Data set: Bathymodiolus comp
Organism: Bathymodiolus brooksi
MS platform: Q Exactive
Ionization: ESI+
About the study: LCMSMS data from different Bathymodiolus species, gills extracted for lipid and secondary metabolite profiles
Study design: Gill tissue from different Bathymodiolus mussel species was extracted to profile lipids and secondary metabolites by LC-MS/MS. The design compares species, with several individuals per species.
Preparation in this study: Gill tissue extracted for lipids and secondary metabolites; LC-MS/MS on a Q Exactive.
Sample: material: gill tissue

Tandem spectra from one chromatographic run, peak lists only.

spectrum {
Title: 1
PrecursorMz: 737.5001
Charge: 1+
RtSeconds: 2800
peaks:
(59.050,437)
(90.977,824)
(184.074,1317)
(396.886,219)
(408.320,191)
(737.501,10000)
}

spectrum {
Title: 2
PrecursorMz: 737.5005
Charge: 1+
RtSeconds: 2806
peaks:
(59.050,374)
(90.977,1051)
(146.981,177)
(184.074,1028)
(243.808,164)
(395.144,173)
(468.495,164)
(537.765,215)
(607.200,175)
(737.502,10000)
}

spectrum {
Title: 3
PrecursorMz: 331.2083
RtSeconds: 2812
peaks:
(98.985,1550)
(240.866,310)
(258.877,2126)
(259.877,185)
(268.263,1199)
(269.267,7930)
(270.270,1125)
(284.856,667)
(302.867,2467)
(303.867,243)
(331.209,10000)
}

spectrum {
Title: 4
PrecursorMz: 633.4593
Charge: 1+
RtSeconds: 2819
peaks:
(59.050,963)
(89.060,260)
(90.977,721)
(256.227,1803)
(282.243,2406)
(284.258,352)
(362.784,212)
(364.780,285)
(366.778,273)
(492.441,10000)
(492.513,334)
(493.446,1519)
(633.467,2242)
}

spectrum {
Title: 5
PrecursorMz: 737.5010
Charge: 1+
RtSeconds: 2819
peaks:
(59.050,296)
(80.948,139)
(90.977,714)
(156.986,154)
(164.008,160)
(184.074,1156)
(229.134,170)
(310.865,144)
(737.502,10000)
}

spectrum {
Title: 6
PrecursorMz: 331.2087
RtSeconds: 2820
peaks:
(98.985,1427)
(240.866,310)
(258.877,2069)
(259.876,174)
(268.263,1129)
(269.267,8008)
(270.270,1205)
(284.856,635)
(302.867,2139)
(303.868,256)
(331.209,10000)
}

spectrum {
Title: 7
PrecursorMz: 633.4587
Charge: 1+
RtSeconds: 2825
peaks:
(59.050,410)
(89.060,349)
(90.977,787)
(95.086,296)
(256.227,1725)
(282.243,2325)
(284.258,748)
(362.782,210)
(364.779,280)
(366.781,288)
(370.773,229)
(492.441,10000)
(493.441,1481)
(633.467,2350)
}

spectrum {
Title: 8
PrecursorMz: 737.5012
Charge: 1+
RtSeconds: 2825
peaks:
(59.050,278)
(80.949,180)
(90.977,576)
(184.074,1003)
(737.502,10000)
}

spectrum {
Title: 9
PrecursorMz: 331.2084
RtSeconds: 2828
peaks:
(98.985,1687)
(176.989,173)
(240.866,454)
(258.877,2062)
(268.263,1179)
(269.267,8188)
(270.270,1127)
(284.856,691)
(302.867,2632)
(303.868,224)
(331.209,10000)
}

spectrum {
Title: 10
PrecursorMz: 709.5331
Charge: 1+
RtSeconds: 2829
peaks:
(59.050,340)
(89.060,184)
(90.977,1126)
(116.005,170)
(120.966,309)
(164.008,457)
(177.015,187)
(438.280,938)
(454.141,201)
(497.319,714)
(547.477,278)
(569.451,312)
(601.007,193)
(630.072,196)
(709.544,10000)
}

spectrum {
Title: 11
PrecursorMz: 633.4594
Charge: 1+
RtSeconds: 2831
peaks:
(59.050,785)
(80.948,251)
(87.045,261)
(89.060,342)
(90.977,846)
(133.086,268)
(256.227,1653)
(282.243,2418)
(284.259,812)
(285.243,224)
(364.783,247)
(492.440,10000)
(493.447,1562)
(576.991,249)
(633.466,2759)
}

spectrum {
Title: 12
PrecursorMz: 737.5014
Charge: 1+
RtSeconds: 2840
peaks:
(59.050,293)
(86.097,203)
(90.977,306)
(134.160,181)
(146.982,279)
(184.074,858)
(309.699,162)
(388.479,169)
(615.649,170)
(632.216,193)
(737.502,10000)
}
